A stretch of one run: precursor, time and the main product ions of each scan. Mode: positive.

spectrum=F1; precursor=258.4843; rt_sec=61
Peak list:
(115.085 55)
(124.974 56)
(127.051 99)
(129.102 71)
(133.980 55)
(142.985 100)
(210.088 68)
(216.928 76)
(226.158 51)
(227.117 52)

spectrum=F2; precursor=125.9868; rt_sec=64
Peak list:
(97.956 67)
(97.992 61)
(116.930 100)
(120.944 56)

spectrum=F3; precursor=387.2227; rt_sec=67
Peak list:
(110.071 75)
(129.107 100)
(156.079 88)
(188.087 41)
(209.109 56)
(227.115 58)
(269.124 43)
(300.912 42)
(352.871 87)
(387.217 47)

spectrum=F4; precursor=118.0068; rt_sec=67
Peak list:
(101.951 88)
(107.964 100)

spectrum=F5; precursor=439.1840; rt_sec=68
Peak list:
(102.055 57)
(130.049 61)
(136.078 69)
(159.075 61)
(165.056 68)
(182.081 100)
(230.113 56)
(247.113 76)
(293.115 59)
(293.135 56)

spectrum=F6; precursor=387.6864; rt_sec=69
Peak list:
(110.072 100)
(129.102 47)
(156.079 88)
(187.092 54)
(212.104 57)
(227.116 63)
(294.898 87)
(326.185 83)
(342.878 46)
(370.881 56)

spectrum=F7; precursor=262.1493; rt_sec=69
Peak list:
(120.079 100)
(127.085 48)
(162.004 62)
(182.982 51)
(201.946 78)
(211.899 47)
(216.922 46)
(236.949 95)
(242.949 69)
(259.178 63)

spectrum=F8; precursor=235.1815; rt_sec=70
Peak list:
(130.926 44)
(131.085 42)
(168.923 53)
(174.080 44)
(178.920 67)
(190.969 44)
(198.926 100)
(200.928 100)
(216.937 67)
(218.936 90)

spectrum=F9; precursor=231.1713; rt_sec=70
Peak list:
(130.062 67)
(130.088 45)
(136.004 41)
(142.983 56)
(165.010 41)
(170.060 100)
(185.901 46)
(191.945 53)
(212.925 67)
(212.986 41)

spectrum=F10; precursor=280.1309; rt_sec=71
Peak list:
(103.056 40)
(120.081 100)
(129.072 45)
(130.063 35)
(131.050 41)
(175.085 98)
(177.097 39)
(182.061 98)
(186.923 44)
(200.070 66)

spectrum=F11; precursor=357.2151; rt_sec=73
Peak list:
(129.102 100)
(205.048 29)
(212.923 33)
(215.149 27)
(230.936 38)
(260.914 37)
(273.974 27)
(285.894 31)
(292.901 29)
(299.920 29)

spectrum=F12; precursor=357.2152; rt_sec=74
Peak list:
(110.075 15)
(129.104 100)
(130.087 15)
(136.083 16)
(166.084 16)
(203.069 15)
(206.887 17)
(263.935 18)
(299.913 16)
(317.386 15)

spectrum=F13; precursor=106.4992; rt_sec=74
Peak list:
(97.996 97)
(103.902 100)

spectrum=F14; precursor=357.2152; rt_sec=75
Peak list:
(129.103 100)
(130.105 22)
(136.934 21)
(193.942 19)
(194.905 29)
(209.068 17)
(240.133 34)
(248.940 25)
(263.877 18)
(326.823 17)

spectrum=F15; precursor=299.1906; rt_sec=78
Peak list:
(110.073 44)
(136.079 45)
(156.078 100)
(228.916 46)
(230.930 49)
(234.899 49)
(243.111 78)
(246.114 40)
(260.916 42)
(269.919 40)

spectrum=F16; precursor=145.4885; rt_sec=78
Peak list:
(97.957 53)
(104.007 76)
(106.003 53)
(115.970 100)
(120.949 53)
(124.975 80)
(125.984 46)
(133.980 72)
(134.978 36)
(142.985 39)

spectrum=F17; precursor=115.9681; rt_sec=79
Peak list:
(97.988 100)

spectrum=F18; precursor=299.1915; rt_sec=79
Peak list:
(110.071 65)
(156.077 96)
(212.922 41)
(225.100 34)
(227.107 33)
(230.931 40)
(240.138 32)
(243.112 100)
(252.924 35)
(296.913 43)

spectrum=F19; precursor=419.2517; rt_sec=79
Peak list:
(110.071 42)
(156.080 51)
(185.165 100)
(189.085 97)
(207.098 88)
(209.110 66)
(221.936 36)
(227.119 41)
(306.845 39)
(329.892 42)

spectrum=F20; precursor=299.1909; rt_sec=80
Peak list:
(156.080 100)
(212.925 30)
(214.918 26)
(216.892 25)
(222.944 34)
(225.097 40)
(243.115 40)
(245.163 24)
(248.944 27)
(251.141 24)

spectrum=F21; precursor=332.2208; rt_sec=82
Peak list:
(120.068 97)
(198.888 68)
(229.984 72)
(245.936 67)
(274.904 87)
(276.911 100)
(281.894 62)
(289.920 67)
(290.904 62)
(301.884 66)

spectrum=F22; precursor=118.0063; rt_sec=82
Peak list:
(96.002 93)
(97.991 100)
(100.939 98)
(103.058 98)
(113.965 66)

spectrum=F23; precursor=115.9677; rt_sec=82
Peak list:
(59.691 14)
(75.444 100)

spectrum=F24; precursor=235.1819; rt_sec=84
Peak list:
(155.928 53)
(169.925 54)
(200.927 92)
(210.016 55)
(214.933 52)
(218.935 71)
(222.944 86)
(224.941 58)
(230.926 100)
(231.943 53)

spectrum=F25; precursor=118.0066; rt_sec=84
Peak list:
(91.050 49)
(97.962 100)
(97.994 73)
(115.980 40)

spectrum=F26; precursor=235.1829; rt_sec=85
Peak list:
(167.921 54)
(177.913 51)
(180.925 66)
(183.939 51)
(198.925 74)
(200.924 73)
(200.945 100)
(216.943 83)
(218.935 77)
(230.933 75)

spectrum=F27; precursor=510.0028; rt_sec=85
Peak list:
(373.817 73)
(378.394 63)
(383.915 58)
(388.905 80)
(396.872 64)
(441.143 58)
(450.142 65)
(458.810 100)
(492.248 57)
(499.285 57)

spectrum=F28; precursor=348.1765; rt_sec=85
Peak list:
(126.057 77)
(171.091 40)
(261.908 41)
(269.921 100)
(270.931 57)
(272.901 44)
(275.858 42)
(283.929 39)
(290.899 48)
(297.896 36)

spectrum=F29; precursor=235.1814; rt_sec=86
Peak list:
(120.082 96)
(124.976 67)
(134.941 97)
(166.952 78)
(168.924 99)
(176.896 73)
(198.920 78)
(200.928 74)
(209.958 70)
(218.938 100)

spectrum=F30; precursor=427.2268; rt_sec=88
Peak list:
(110.076 69)
(130.082 64)
(223.152 70)
(245.132 52)
(251.150 64)
(276.154 100)
(290.164 79)
(308.906 69)
(313.029 54)
(352.196 99)

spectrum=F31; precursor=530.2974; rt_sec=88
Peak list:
(228.141 80)
(299.173 43)
(299.208 53)
(327.202 100)
(370.238 41)
(397.832 43)
(398.246 85)
(399.250 53)
(498.484 42)
(530.296 79)

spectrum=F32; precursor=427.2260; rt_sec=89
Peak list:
(130.086 68)
(223.158 87)
(266.879 53)
(328.191 49)
(352.206 50)
(353.181 54)
(356.144 58)
(374.174 77)
(405.215 59)
(427.223 100)

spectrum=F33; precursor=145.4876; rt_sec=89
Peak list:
(104.009 27)
(106.007 53)
(106.966 25)
(115.970 24)
(124.012 31)
(124.974 48)
(133.980 100)
(134.943 33)
(134.979 33)
(142.984 53)

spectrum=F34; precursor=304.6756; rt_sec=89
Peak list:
(110.073 33)
(129.102 55)
(136.076 100)
(145.096 37)
(206.061 30)
(214.926 29)
(244.926 27)
(245.897 32)
(263.909 81)
(267.914 39)

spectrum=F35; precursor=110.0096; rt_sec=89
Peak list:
(100.955 100)

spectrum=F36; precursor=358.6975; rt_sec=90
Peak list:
(147.116 70)
(185.130 64)
(187.150 100)
(218.967 53)
(227.102 75)
(233.875 54)
(293.864 54)
(299.904 62)
(329.881 93)
(338.913 70)

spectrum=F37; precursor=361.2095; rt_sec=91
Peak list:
(213.919 55)
(230.035 55)
(234.896 58)
(251.910 58)
(270.127 64)
(273.875 67)
(290.902 57)
(300.899 57)
(302.886 64)
(338.911 100)

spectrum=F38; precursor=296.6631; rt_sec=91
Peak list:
(177.929 48)
(212.922 65)
(214.921 100)
(230.928 46)
(232.933 51)
(256.916 45)
(260.894 51)
(278.156 71)
(278.908 48)
(279.157 42)

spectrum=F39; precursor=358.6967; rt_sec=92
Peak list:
(147.112 100)
(157.128 79)
(177.086 64)
(199.109 64)
(227.100 72)
(243.111 74)
(246.924 66)
(262.888 68)
(314.205 66)
(315.870 64)

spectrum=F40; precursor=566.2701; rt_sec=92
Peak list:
(189.126 72)
(216.108 65)
(230.123 64)
(258.110 100)
(287.122 63)
(303.168 61)
(399.906 77)
(420.857 60)
(473.262 64)
(490.175 70)

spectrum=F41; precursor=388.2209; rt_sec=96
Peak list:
(141.067 71)
(158.091 73)
(169.098 51)
(186.089 100)
(265.126 47)
(276.895 51)
(291.902 67)
(294.903 59)
(299.903 67)
(329.884 49)

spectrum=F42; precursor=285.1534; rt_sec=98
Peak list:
(110.071 74)
(130.088 51)
(201.942 44)
(214.939 42)
(223.155 100)
(226.923 49)
(237.158 44)
(249.900 43)
(251.152 44)
(269.912 51)

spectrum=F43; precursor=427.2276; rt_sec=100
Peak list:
(110.071 59)
(178.137 33)
(223.156 100)
(251.152 59)
(259.147 37)
(276.160 49)
(352.201 53)
(368.844 39)
(405.192 34)
(427.231 74)

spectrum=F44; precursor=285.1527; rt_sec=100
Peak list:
(110.073 100)
(150.099 65)
(201.944 47)
(204.922 60)
(223.161 57)
(226.912 58)
(241.098 44)
(251.152 77)
(252.946 69)
(269.922 77)

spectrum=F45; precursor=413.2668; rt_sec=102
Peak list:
(212.919 55)
(306.173 53)
(316.855 60)
(331.828 54)
(350.876 71)
(352.871 100)
(368.885 60)
(370.887 95)
(371.885 65)
(372.882 82)

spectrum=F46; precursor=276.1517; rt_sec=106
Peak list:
(120.079 84)
(134.943 100)
(162.936 59)
(175.119 57)
(180.947 89)
(194.920 54)
(195.072 58)
(196.917 57)
(212.917 71)
(230.931 82)

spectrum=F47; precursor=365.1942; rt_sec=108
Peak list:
(254.883 66)
(263.990 72)
(280.882 68)
(282.954 62)
(291.895 66)
(305.862 61)
(315.864 100)
(319.229 61)
(325.873 63)
(359.247 67)

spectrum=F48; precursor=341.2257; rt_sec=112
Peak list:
(196.944 64)
(224.909 84)
(244.918 65)
(251.902 65)
(260.906 100)
(269.931 66)
(278.909 72)
(322.891 65)
(330.383 69)
(333.015 66)

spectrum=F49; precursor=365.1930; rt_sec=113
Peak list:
(95.074 59)
(132.101 79)
(157.136 50)
(174.110 70)
(188.095 53)
(284.867 51)
(305.871 97)
(312.896 52)
(315.871 55)
(323.874 100)

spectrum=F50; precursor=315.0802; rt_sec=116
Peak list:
(135.119 36)
(179.054 43)
(187.067 39)
(204.939 36)
(222.065 73)
(224.896 36)
(229.917 46)
(250.936 40)
(273.888 100)
(278.909 52)

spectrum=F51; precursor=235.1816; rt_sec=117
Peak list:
(128.923 36)
(152.954 50)
(155.921 41)
(174.947 61)
(179.961 34)
(183.913 87)
(200.924 100)
(200.947 45)
(216.922 53)
(218.938 66)

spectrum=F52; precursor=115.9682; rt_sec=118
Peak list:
(97.998 100)
(110.981 77)

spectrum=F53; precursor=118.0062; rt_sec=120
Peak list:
(94.033 47)
(97.962 84)
(103.052 100)
(115.945 38)
(115.969 84)

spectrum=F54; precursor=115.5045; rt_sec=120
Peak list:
(97.960 100)
(106.965 78)
(110.979 58)

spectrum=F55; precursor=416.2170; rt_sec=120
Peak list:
(129.103 87)
(157.100 71)
(158.100 62)
(294.024 52)
(318.877 55)
(332.939 54)
(339.874 52)
(350.188 52)
(366.858 55)
(390.895 100)

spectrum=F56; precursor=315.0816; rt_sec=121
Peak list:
(219.043 54)
(222.069 67)
(260.904 79)
(269.921 85)
(273.892 80)
(276.908 66)
(278.905 71)
(279.906 54)
(296.914 100)
(312.926 72)

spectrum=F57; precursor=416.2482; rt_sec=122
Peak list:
(180.942 64)
(185.092 83)
(228.134 62)
(251.921 63)
(315.057 77)
(320.898 73)
(338.915 96)
(350.207 68)
(363.226 72)
(372.705 100)

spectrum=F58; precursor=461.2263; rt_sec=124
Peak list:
(187.108 82)
(215.103 92)
(217.084 80)
(245.071 100)
(328.389 66)
(334.877 71)
(335.854 71)
(368.890 99)
(370.880 76)
(397.042 55)

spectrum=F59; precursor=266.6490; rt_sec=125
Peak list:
(129.101 52)
(130.063 89)
(132.082 64)
(160.093 51)
(162.940 51)
(170.060 100)
(187.090 49)
(200.927 65)
(230.125 56)
(246.932 60)

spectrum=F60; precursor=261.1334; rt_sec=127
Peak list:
(115.968 100)
(124.972 71)
(134.943 49)
(134.988 45)
(142.990 79)
(182.980 70)
(198.935 46)
(200.927 56)
(200.949 65)
(236.950 75)

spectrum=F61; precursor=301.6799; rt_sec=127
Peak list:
(166.084 49)
(176.959 49)
(185.058 56)
(212.918 89)
(224.913 54)
(225.891 52)
(229.118 60)
(230.078 100)
(260.194 49)
(260.917 78)

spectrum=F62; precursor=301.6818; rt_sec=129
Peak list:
(200.142 67)
(215.885 45)
(224.894 72)
(230.078 100)
(248.936 56)
(253.909 47)
(260.196 81)
(260.914 47)
(263.904 48)
(281.223 45)

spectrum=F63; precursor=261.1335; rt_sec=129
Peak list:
(106.965 36)
(124.973 88)
(142.983 41)
(152.956 35)
(196.920 36)
(200.929 80)
(218.940 100)
(221.939 53)
(236.947 58)
(261.133 37)

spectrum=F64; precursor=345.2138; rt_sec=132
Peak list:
(118.089 56)
(129.099 76)
(143.118 46)
(175.105 70)
(260.908 45)
(269.925 44)
(281.119 46)
(290.900 100)
(299.903 68)
(304.896 48)

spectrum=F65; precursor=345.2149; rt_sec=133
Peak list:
(129.101 47)
(143.121 44)
(237.079 44)
(240.940 42)
(254.883 42)
(260.920 66)
(275.898 44)
(290.893 42)
(299.909 100)
(329.895 48)

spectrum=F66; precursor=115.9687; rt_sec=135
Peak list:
(70.685 10)
(97.992 100)

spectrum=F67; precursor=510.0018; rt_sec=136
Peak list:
(332.394 55)
(379.169 57)
(380.185 61)
(387.241 54)
(388.897 100)
(398.034 65)
(401.408 63)
(404.340 62)
(413.120 62)
(502.023 59)

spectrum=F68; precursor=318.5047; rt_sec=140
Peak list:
(110.073 85)
(111.077 81)
(113.070 100)
(139.085 63)
(155.047 68)
(209.115 86)
(233.903 67)
(244.907 68)
(260.922 75)
(296.916 85)

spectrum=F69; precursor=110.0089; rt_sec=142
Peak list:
(97.990 100)

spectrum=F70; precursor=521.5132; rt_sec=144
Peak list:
(360.886 62)
(390.078 62)
(424.472 66)
(424.844 58)
(442.008 55)
(442.491 90)
(462.851 55)
(467.650 62)
(468.822 56)
(480.496 100)

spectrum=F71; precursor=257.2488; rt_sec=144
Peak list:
(115.973 38)
(124.975 46)
(134.944 45)
(139.012 33)
(212.927 41)
(216.926 42)
(218.941 55)
(236.950 100)
(240.990 35)
(254.951 38)

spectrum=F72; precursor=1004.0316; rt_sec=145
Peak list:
(385.238 12)
(795.159 12)
(815.315 10)
(820.557 19)
(829.618 12)
(904.063 22)
(943.848 11)
(943.999 100)
(944.996 24)
(945.983 16)

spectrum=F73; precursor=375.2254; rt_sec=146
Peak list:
(241.045 75)
(297.031 66)
(301.909 66)
(312.378 72)
(312.917 79)
(338.866 77)
(340.883 87)
(343.903 71)
(354.896 83)
(358.890 100)

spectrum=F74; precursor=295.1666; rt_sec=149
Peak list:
(101.947 59)
(133.034 44)
(177.900 49)
(191.941 41)
(250.949 45)
(260.893 45)
(260.915 100)
(262.908 41)
(269.917 42)
(278.899 85)

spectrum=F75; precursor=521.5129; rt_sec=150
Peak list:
(331.875 67)
(343.878 79)
(351.011 69)
(395.479 67)
(424.492 66)
(425.839 88)
(439.856 93)
(442.492 100)
(483.960 71)
(498.495 83)

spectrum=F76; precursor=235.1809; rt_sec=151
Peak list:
(120.075 42)
(140.922 48)
(168.926 71)
(177.915 42)
(196.925 46)
(198.921 55)
(200.927 100)
(201.959 45)
(218.934 43)
(222.937 41)

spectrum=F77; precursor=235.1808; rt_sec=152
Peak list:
(142.011 52)
(143.981 57)
(158.926 64)
(168.931 84)
(185.928 58)
(198.921 100)
(200.927 77)
(216.929 95)
(218.939 65)
(223.005 56)

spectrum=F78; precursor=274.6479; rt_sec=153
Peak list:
(102.055 64)
(134.941 45)
(150.060 38)
(166.084 35)
(175.119 100)
(185.110 57)
(186.924 32)
(214.919 34)
(230.937 64)
(269.124 34)

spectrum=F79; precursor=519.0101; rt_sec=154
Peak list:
(145.060 46)
(300.892 44)
(329.378 40)
(342.959 45)
(386.403 42)
(420.812 40)
(498.498 100)
(498.591 46)
(498.990 63)
(510.495 44)

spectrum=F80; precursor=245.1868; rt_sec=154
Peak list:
(125.988 41)
(133.923 40)
(160.931 37)
(164.926 36)
(171.034 38)
(176.899 100)
(185.912 39)
(196.929 41)
(230.931 36)
(239.940 40)

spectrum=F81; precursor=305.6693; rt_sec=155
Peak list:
(110.072 74)
(166.061 34)
(181.110 37)
(192.075 34)
(209.106 47)
(223.106 65)
(227.886 69)
(245.897 56)
(263.905 100)
(265.906 38)

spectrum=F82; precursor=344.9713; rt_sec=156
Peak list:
(116.070 47)
(129.102 100)
(201.120 74)
(245.733 45)
(255.856 41)
(256.086 43)
(272.868 42)
(295.918 42)
(309.139 47)
(325.705 47)

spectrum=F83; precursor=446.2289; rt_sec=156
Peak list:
(102.055 81)
(115.051 62)
(203.140 100)
(211.076 62)
(216.100 50)
(244.093 70)
(245.101 63)
(278.901 38)
(356.848 39)
(374.864 38)

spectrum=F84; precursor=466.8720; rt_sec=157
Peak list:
(110.071 33)
(188.089 48)
(245.107 36)
(350.878 39)
(352.876 65)
(355.121 36)
(370.883 100)
(372.890 37)
(388.894 34)
(462.898 33)

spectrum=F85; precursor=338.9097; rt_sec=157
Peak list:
(136.075 77)
(138.094 79)
(167.083 58)
(234.908 59)
(244.923 100)
(252.908 59)
(290.903 70)
(307.383 59)
(308.909 61)
(313.206 69)

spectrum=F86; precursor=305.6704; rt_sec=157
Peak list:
(110.072 100)
(115.049 64)
(145.097 50)
(158.093 81)
(181.109 61)
(223.110 63)
(233.896 52)
(255.147 79)
(263.904 82)
(264.903 58)

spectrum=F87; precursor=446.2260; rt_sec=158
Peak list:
(102.056 100)
(115.050 58)
(132.103 72)
(187.082 43)
(203.144 52)
(216.100 50)
(244.088 58)
(246.099 42)
(368.155 34)
(408.828 35)

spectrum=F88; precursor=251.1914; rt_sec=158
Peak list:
(162.939 83)
(167.915 51)
(186.925 44)
(191.943 67)
(198.918 50)
(200.957 48)
(216.935 45)
(220.959 47)
(230.933 55)
(234.942 100)

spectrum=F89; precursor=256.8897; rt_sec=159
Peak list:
(110.071 100)
(129.101 35)
(156.076 25)
(158.095 18)
(158.926 19)
(181.108 21)
(191.945 25)
(209.103 29)
(236.949 46)
(237.938 17)

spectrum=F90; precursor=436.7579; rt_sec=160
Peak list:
(110.098 49)
(155.118 100)
(203.122 78)
(269.127 55)
(317.907 52)
(355.672 50)
(366.686 50)
(385.875 58)
(387.362 52)
(435.231 81)

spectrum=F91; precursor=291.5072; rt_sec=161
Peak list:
(112.089 96)
(119.050 48)
(120.082 79)
(129.104 100)
(147.117 76)
(157.106 62)
(169.132 49)
(226.155 42)
(255.194 81)
(259.116 82)

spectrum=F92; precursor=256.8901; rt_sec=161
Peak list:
(110.070 69)
(196.908 41)
(200.924 78)
(213.921 41)
(216.933 41)
(230.928 57)
(233.139 60)
(235.940 55)
(236.949 100)
(241.082 51)

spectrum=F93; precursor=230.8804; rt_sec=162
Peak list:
(93.046 24)
(107.085 23)
(110.072 100)
(121.051 24)
(136.086 30)
(147.062 25)
(155.095 27)
(181.111 45)
(191.935 25)
(208.927 26)

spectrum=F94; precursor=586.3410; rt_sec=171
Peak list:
(185.158 20)
(213.156 20)
(436.748 26)
(440.290 19)
(444.099 21)
(469.016 19)
(480.259 33)
(480.769 20)
(562.321 18)
(586.340 100)

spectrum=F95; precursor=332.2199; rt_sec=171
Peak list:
(101.070 35)
(110.070 52)
(120.083 58)
(128.109 65)
(136.077 31)
(155.115 36)
(166.066 34)
(173.130 100)
(203.130 32)
(217.104 38)

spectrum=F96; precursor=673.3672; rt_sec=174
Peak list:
(234.125 59)
(430.676 54)
(448.218 63)
(487.912 62)
(489.214 67)
(498.297 100)
(512.003 56)
(537.564 59)
(585.641 58)
(641.822 61)

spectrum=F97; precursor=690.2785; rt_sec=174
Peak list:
(198.139 15)
(216.102 14)
(230.115 100)
(231.099 13)
(330.131 16)
(376.859 14)
(510.239 14)
(557.053 14)
(595.288 15)
(653.343 15)

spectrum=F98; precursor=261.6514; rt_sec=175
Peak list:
(91.056 24)
(116.072 24)
(120.081 37)
(124.974 26)
(129.102 100)
(160.991 21)
(184.103 41)
(200.924 48)
(209.091 43)
(236.947 56)

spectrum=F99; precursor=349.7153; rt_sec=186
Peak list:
(110.070 57)
(120.081 58)
(129.105 54)
(144.067 52)
(169.136 36)
(186.130 39)
(201.125 48)
(215.142 48)
(253.166 100)
(270.194 54)

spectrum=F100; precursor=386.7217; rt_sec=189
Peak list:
(110.074 30)
(115.048 27)
(129.102 23)
(173.094 28)
(197.105 24)
(216.146 20)
(232.145 21)
(244.095 47)
(315.129 19)
(345.225 100)

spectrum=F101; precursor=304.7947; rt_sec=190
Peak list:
(129.102 83)
(173.086 42)
(173.127 54)
(201.124 45)
(213.107 41)
(223.109 43)
(245.895 38)
(271.170 40)
(276.112 58)
(303.178 100)

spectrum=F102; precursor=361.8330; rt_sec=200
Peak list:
(120.081 64)
(130.066 100)
(159.094 74)
(170.061 64)
(189.059 54)
(302.892 46)
(326.141 54)
(332.134 48)
(335.652 48)
(347.678 49)

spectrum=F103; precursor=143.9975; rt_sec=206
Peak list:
(88.955 100)
(90.948 17)
(106.961 47)
(107.132 14)
(116.933 37)
(124.974 48)
(133.988 39)
(134.939 13)
(138.951 49)

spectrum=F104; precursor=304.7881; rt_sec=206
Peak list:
(120.081 94)
(166.032 71)
(235.067 68)
(254.112 68)
(260.914 72)
(261.908 82)
(262.917 76)
(263.906 100)
(267.917 69)
(268.100 71)

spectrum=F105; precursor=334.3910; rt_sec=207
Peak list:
(102.054 56)
(110.070 46)
(120.080 100)
(143.117 68)
(166.088 45)
(235.118 53)
(286.141 60)
(292.902 53)
(309.106 57)
(317.943 89)

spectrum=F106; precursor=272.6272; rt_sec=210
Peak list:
(103.063 32)
(120.083 100)
(176.092 28)
(180.073 31)
(200.093 34)
(208.111 29)
(214.921 33)
(218.949 32)
(229.913 39)
(261.928 32)

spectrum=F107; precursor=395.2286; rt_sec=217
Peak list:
(120.084 81)
(132.101 51)
(133.085 100)
(144.077 60)
(177.111 67)
(222.145 44)
(237.140 56)
(265.106 49)
(283.135 46)
(321.744 48)

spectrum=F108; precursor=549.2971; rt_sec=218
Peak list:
(120.080 60)
(187.108 73)
(187.147 39)
(227.112 45)
(247.111 100)
(263.138 39)
(272.160 43)
(494.277 44)
(495.293 41)
(498.492 48)

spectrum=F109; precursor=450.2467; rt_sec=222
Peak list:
(120.080 1)
(133.085 2)
(144.077 2)
(166.090 2)
(177.111 1)
(188.097 1)
(447.238 3)
(447.737 5)
(448.239 2)
(450.246 100)

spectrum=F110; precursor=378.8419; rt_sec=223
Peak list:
(130.066 74)
(136.075 100)
(290.105 42)
(297.144 42)
(311.133 46)
(315.138 41)
(329.812 47)
(330.148 42)
(371.158 50)
(378.838 41)

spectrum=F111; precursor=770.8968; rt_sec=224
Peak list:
(334.178 31)
(358.655 30)
(411.257 31)
(500.695 34)
(538.205 35)
(641.335 33)
(648.672 30)
(737.238 42)
(767.882 40)
(770.895 100)

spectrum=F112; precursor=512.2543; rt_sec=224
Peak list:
(110.075 71)
(120.080 95)
(129.106 100)
(201.092 78)
(229.123 82)
(316.160 96)
(439.264 74)
(480.254 81)
(488.213 93)
(490.174 83)

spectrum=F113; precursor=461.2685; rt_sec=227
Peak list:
(120.078 26)
(144.078 20)
(201.106 51)
(202.111 23)
(229.102 69)
(231.173 100)
(232.172 19)
(258.144 20)
(342.183 21)
(394.856 21)

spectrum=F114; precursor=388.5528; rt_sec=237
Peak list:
(102.067 84)
(111.072 12)
(124.081 60)
(133.086 100)
(137.064 10)
(146.090 10)
(155.101 14)
(174.073 14)
(177.113 32)
(294.123 9)

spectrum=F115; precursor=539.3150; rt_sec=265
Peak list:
(124.081 44)
(133.086 100)
(144.078 98)
(146.096 52)
(166.092 73)
(177.112 76)
(188.102 49)
(442.492 73)
(498.498 93)
(507.496 44)

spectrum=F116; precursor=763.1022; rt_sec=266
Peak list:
(133.086 48)
(136.074 56)
(166.091 36)
(177.109 46)
(188.103 70)
(210.116 100)
(295.688 38)
(300.837 40)
(574.768 38)
(760.125 37)

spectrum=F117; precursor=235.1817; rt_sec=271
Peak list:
(143.948 33)
(151.950 33)
(152.953 31)
(155.922 39)
(164.942 31)
(164.965 32)
(173.933 35)
(200.950 32)
(218.933 100)
(232.954 34)

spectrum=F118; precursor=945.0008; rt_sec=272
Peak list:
(152.083 45)
(263.137 40)
(286.172 33)
(318.205 34)
(360.153 39)
(379.308 38)
(693.373 42)
(714.744 35)
(754.697 35)
(944.988 100)

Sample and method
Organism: Homo sapiens
Mass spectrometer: maXis
Preparation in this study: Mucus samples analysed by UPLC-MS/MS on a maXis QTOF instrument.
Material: sinus mucus
Title: CF sinusitis samples
Keywords: cystic fibrosis, sinusitis, sputum
